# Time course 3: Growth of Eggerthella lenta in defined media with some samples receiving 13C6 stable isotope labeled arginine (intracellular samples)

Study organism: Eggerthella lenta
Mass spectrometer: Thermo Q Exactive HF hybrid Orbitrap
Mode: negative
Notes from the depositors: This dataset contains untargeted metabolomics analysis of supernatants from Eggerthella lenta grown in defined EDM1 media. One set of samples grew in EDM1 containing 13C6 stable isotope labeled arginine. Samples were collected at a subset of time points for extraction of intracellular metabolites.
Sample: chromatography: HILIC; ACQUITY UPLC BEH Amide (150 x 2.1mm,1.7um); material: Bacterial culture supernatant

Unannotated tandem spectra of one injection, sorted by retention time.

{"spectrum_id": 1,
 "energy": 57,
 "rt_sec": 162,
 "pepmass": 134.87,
 "m_z": [134.84, 134.87, 134.90],
 "RelativeIntensity": [2, 100, 2]}

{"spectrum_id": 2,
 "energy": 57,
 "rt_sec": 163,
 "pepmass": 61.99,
 "m_z": [61.99],
 "RelativeIntensity": [100]}

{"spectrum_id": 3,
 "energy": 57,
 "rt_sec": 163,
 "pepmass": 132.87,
 "m_z": [132.84, 132.87, 132.90],
 "RelativeIntensity": [2, 100, 1]}

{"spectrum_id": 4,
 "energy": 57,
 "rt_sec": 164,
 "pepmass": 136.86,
 "m_z": [53.95, 92.92, 93.03, 93.05, 101.08, 136.83, 136.86, 136.89],
 "RelativeIntensity": [1, 2, 1, 3, 1, 1, 100, 2]}

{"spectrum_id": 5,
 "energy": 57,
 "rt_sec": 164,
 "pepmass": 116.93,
 "m_z": [52.64, 58.71, 70.68, 73.03, 77.44, 77.53, 77.67, 86.74, 99.01, 99.93, 100.93, 102.76, 105.29, 116.93, 117.02],
 "RelativeIntensity": [2, 2, 2, 74, 2, 2, 2, 2, 6, 66, 3, 2, 2, 100, 14]}

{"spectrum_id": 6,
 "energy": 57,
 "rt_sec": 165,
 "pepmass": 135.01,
 "m_z": [134.83, 134.87, 134.89],
 "RelativeIntensity": [1, 100, 2]}

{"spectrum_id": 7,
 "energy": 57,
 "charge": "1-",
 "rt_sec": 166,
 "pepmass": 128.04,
 "m_z": [128.04],
 "RelativeIntensity": [100]}

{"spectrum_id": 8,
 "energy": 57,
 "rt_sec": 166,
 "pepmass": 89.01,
 "m_z": [50.98, 53.98, 73.50, 82.11, 83.94, 89.02],
 "RelativeIntensity": [22, 21, 22, 23, 26, 100]}

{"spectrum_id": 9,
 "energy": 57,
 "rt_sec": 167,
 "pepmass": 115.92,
 "m_z": [64.21, 66.66, 70.03, 72.05, 73.03, 82.83, 89.01, 98.03, 99.01, 99.93, 105.05, 116.03, 116.04, 116.07],
 "RelativeIntensity": [9, 9, 9, 56, 55, 10, 28, 85, 13, 100, 9, 19, 41, 38]}

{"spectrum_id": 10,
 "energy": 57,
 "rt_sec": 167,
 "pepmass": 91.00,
 "m_z": [59.11, 61.16, 61.89, 62.30],
 "RelativeIntensity": [94, 90, 88, 100]}

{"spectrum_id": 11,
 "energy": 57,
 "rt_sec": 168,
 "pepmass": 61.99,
 "m_z": [61.99],
 "RelativeIntensity": [100]}

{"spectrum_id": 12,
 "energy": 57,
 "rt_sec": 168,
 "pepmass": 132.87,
 "m_z": [132.84, 132.87, 132.89],
 "RelativeIntensity": [1, 100, 2]}

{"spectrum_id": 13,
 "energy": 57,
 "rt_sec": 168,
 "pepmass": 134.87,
 "m_z": [134.84, 134.87, 134.90],
 "RelativeIntensity": [2, 100, 2]}

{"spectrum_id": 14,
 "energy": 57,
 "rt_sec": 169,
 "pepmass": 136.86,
 "m_z": [69.04, 92.92, 93.03, 93.05, 104.91, 108.90, 136.83, 136.86, 136.89],
 "RelativeIntensity": [1, 2, 1, 4, 1, 1, 1, 100, 2]}

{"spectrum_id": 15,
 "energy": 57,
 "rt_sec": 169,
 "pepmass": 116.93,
 "m_z": [61.72, 73.03, 99.01, 99.93, 100.93, 110.30, 116.93, 116.95, 117.02],
 "RelativeIntensity": [2, 84, 7, 55, 5, 2, 100, 2, 15]}

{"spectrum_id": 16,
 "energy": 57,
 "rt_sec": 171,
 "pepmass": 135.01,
 "m_z": [134.83, 134.84, 134.87, 134.89],
 "RelativeIntensity": [1, 1, 100, 2]}

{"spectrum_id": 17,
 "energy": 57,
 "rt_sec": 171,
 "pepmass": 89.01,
 "m_z": [53.26, 54.37, 89.02],
 "RelativeIntensity": [20, 22, 100]}

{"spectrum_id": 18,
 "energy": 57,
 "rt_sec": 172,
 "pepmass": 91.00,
 "m_z": [64.54, 65.06, 80.82],
 "RelativeIntensity": [97, 99, 100]}

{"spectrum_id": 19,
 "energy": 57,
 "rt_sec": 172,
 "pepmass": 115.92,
 "m_z": [52.06, 72.05, 73.03, 89.01, 97.92, 98.02, 99.93, 115.92, 116.03, 116.04, 116.07],
 "RelativeIntensity": [8, 49, 41, 23, 8, 74, 100, 15, 28, 36, 47]}

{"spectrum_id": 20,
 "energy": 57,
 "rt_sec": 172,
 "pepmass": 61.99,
 "m_z": [61.99],
 "RelativeIntensity": [100]}

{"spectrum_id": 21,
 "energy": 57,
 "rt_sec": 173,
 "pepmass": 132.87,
 "m_z": [132.84, 132.87, 132.89],
 "RelativeIntensity": [1, 100, 2]}

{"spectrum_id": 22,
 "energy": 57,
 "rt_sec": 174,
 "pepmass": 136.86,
 "m_z": [92.92, 93.03, 93.05, 108.90, 136.83, 136.86],
 "RelativeIntensity": [3, 1, 4, 1, 1, 100]}

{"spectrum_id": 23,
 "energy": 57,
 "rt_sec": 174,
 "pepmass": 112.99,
 "m_z": [69.00, 112.99],
 "RelativeIntensity": [100, 4]}

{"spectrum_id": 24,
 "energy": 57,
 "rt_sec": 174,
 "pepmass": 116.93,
 "m_z": [70.00, 71.22, 73.03, 85.58, 86.09, 88.61, 95.28, 99.01, 99.43, 99.93, 105.46, 109.75, 113.05, 114.14, 116.93, 117.02],
 "RelativeIntensity": [2, 2, 68, 2, 2, 2, 2, 5, 2, 60, 2, 2, 2, 2, 100, 12]}

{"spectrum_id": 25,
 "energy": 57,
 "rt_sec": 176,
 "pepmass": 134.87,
 "m_z": [134.84, 134.87, 134.90],
 "RelativeIntensity": [2, 100, 2]}

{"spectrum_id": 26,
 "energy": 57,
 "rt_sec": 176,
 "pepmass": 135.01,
 "m_z": [134.84, 134.87, 134.90],
 "RelativeIntensity": [2, 100, 2]}

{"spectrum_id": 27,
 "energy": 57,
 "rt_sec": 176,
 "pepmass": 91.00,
 "m_z": [68.39, 87.70],
 "RelativeIntensity": [100, 88]}

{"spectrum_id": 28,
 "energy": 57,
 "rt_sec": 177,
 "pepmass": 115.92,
 "m_z": [57.19, 61.79, 72.05, 73.03, 74.13, 88.04, 89.01, 98.02, 99.01, 99.59, 99.93, 115.89, 115.92, 116.03, 116.04, 116.07],
 "RelativeIntensity": [7, 7, 45, 60, 7, 15, 21, 69, 11, 7, 100, 10, 8, 18, 37, 36]}

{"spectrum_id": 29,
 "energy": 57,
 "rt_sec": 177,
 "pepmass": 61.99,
 "m_z": [61.99],
 "RelativeIntensity": [100]}

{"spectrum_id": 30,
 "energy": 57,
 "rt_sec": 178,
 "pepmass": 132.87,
 "m_z": [132.84, 132.87, 132.89],
 "RelativeIntensity": [1, 100, 2]}

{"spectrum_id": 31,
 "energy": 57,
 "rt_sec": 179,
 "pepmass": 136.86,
 "m_z": [83.99, 92.92, 93.03, 93.05, 96.98, 108.90, 122.98, 136.83, 136.86, 136.89],
 "RelativeIntensity": [1, 3, 1, 3, 1, 1, 1, 2, 100, 2]}

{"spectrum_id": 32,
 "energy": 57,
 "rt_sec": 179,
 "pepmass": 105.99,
 "m_z": [53.85, 56.08, 60.00, 61.10, 67.44, 83.54, 105.99],
 "RelativeIntensity": [5, 5, 100, 4, 4, 5, 15]}

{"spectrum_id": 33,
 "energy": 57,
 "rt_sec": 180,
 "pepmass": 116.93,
 "m_z": [54.95, 60.75, 73.03, 74.03, 74.13, 76.47, 99.01, 99.93, 100.93, 116.90, 116.93, 117.02],
 "RelativeIntensity": [2, 2, 72, 2, 2, 2, 7, 56, 3, 2, 100, 14]}

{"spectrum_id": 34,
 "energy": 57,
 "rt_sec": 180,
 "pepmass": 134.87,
 "m_z": [134.84, 134.87, 134.89],
 "RelativeIntensity": [2, 100, 2]}

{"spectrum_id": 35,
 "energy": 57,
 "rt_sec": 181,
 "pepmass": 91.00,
 "m_z": [81.67, 83.98],
 "RelativeIntensity": [97, 100]}

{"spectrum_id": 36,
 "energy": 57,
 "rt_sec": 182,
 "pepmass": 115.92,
 "m_z": [68.98, 72.05, 73.03, 89.01, 89.52, 98.02, 99.01, 99.93, 115.92, 116.03, 116.04, 116.07],
 "RelativeIntensity": [8, 53, 59, 28, 8, 69, 10, 100, 21, 26, 26, 36]}

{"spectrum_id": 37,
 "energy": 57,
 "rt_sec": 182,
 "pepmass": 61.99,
 "m_z": [61.99],
 "RelativeIntensity": [100]}

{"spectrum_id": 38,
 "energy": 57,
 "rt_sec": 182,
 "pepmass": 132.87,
 "m_z": [132.84, 132.87, 132.89],
 "RelativeIntensity": [2, 100, 2]}

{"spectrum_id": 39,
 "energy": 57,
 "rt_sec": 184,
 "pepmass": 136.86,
 "m_z": [88.21, 92.92, 93.03, 93.05, 108.90, 136.84, 136.86, 136.90],
 "RelativeIntensity": [1, 1, 2, 4, 2, 2, 100, 1]}

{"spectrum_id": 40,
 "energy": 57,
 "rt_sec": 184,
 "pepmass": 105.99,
 "m_z": [55.79, 60.00, 66.37, 70.51, 77.23, 77.64, 101.09, 105.99],
 "RelativeIntensity": [4, 100, 4, 4, 4, 4, 5, 12]}

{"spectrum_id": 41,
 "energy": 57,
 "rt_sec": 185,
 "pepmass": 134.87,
 "m_z": [134.83, 134.87, 134.89],
 "RelativeIntensity": [1, 100, 2]}

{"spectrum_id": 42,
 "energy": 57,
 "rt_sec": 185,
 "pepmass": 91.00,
 "m_z": [50.58, 56.12, 60.34],
 "RelativeIntensity": [74, 80, 100]}

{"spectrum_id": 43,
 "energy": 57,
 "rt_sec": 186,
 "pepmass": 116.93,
 "m_z": [51.69, 57.02, 69.75, 73.03, 83.58, 99.01, 99.93, 100.93, 116.93, 117.02],
 "RelativeIntensity": [2, 2, 2, 78, 2, 7, 72, 2, 100, 15]}

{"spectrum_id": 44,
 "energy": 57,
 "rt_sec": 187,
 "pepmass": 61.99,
 "m_z": [61.99],
 "RelativeIntensity": [100]}

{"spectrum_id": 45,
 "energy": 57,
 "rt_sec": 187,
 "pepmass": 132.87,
 "m_z": [132.84, 132.87, 132.90],
 "RelativeIntensity": [2, 100, 1]}

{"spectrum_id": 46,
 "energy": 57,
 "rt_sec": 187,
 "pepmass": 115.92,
 "m_z": [54.98, 63.59, 72.05, 73.03, 74.28, 74.35, 75.81, 89.01, 90.18, 98.02, 99.93, 116.03, 116.04, 116.07],
 "RelativeIntensity": [7, 7, 46, 40, 7, 7, 7, 31, 8, 79, 100, 16, 25, 41]}

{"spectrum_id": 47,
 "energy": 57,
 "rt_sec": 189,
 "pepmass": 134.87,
 "m_z": [134.83, 134.87, 134.89],
 "RelativeIntensity": [1, 100, 2]}

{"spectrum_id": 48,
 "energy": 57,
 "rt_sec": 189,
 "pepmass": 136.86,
 "m_z": [92.92, 93.03, 93.05, 108.90, 136.83, 136.86, 136.89],
 "RelativeIntensity": [2, 2, 4, 1, 1, 100, 2]}

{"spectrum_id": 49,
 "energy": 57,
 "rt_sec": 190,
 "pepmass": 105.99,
 "m_z": [60.00, 73.52, 90.71, 105.99],
 "RelativeIntensity": [100, 4, 4, 17]}

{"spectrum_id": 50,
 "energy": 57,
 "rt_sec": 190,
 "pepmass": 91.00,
 "m_z": [62.15, 64.94],
 "RelativeIntensity": [97, 100]}

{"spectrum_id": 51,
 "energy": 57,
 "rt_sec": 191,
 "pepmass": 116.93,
 "m_z": [56.34, 73.03, 75.87, 95.59, 99.01, 99.93, 100.93, 116.93, 117.02],
 "RelativeIntensity": [2, 78, 2, 2, 6, 71, 3, 100, 13]}
